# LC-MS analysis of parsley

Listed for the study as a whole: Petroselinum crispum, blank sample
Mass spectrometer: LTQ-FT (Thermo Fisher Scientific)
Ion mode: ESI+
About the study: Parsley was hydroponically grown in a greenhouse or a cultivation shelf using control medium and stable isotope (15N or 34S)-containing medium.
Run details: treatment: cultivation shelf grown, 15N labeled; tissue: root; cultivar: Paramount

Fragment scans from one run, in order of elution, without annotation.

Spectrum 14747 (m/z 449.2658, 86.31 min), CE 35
strong (>30%): 337.3199 431.2577
medium (5-30%): 169.0300 245.3025 302.3760
weak (<5%): 301.2401 420.3171

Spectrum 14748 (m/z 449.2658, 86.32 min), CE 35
strong (>30%): 337.3160 338.3538 431.2948 432.3857
medium (5-30%): 169.0334 187.1095 317.3828 389.4774 405.3653 415.3655 422.3653 440.9501
weak (<5%): 319.3539 361.3121

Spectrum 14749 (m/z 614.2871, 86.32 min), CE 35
strong (>30%): 545.4356 546.4844 573.0637 595.5091 596.6890
medium (5-30%): 333.3093 495.3630 525.6696 539.0739 540.3453 544.4019 554.4867 578.3172 582.5296

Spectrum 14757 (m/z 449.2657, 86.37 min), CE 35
strong (>30%): 337.2857 431.2630
medium (5-30%): 169.0492 302.2068

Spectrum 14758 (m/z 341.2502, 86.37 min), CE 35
strong (>30%): 323.2486
weak (<5%): 121.0389 135.1446 245.2079

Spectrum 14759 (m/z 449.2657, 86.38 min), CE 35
strong (>30%): 337.2827 338.2943 431.2879 432.2337
medium (5-30%): 168.9789 245.2750 303.1617 317.3439 361.2474 389.3873 391.3931 419.3865 433.2936 441.4081

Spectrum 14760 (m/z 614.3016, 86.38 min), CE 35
strong (>30%): 545.4817 567.4802 595.4572 596.5695
medium (5-30%): 291.1665 353.0696 386.2404 403.1471 431.4077 543.3753 546.5406 553.4523 569.5826 572.9426

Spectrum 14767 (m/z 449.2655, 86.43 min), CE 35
strong (>30%): 337.3524 431.2477
medium (5-30%): 169.0526 245.2459 263.2058 302.1517
weak (<5%): 303.2522

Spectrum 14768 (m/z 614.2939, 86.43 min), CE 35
strong (>30%): 545.4741 595.4541 596.5351
medium (5-30%): 409.4803 433.2823 468.8241 525.4012 546.5717 553.9203 555.3701 567.3630 568.2957 569.6028 572.6542

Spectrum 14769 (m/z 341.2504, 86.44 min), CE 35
strong (>30%): 323.2941
medium (5-30%): 247.2214 305.2566
weak (<5%): 121.0810 135.1231 245.1781 299.2532

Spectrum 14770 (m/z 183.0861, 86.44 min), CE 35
strong (>30%): 146.9695 164.9901
medium (5-30%): 123.0785 129.0168 142.0406
weak (<5%): 154.9976

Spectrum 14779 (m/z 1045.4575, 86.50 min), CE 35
strong (>30%): 605.4401 753.3876 896.5331 897.5752 915.5199 1026.6522 1027.5648
medium (5-30%): 604.2769 623.3835 735.4204 752.6250 878.9541 879.6294 914.6281
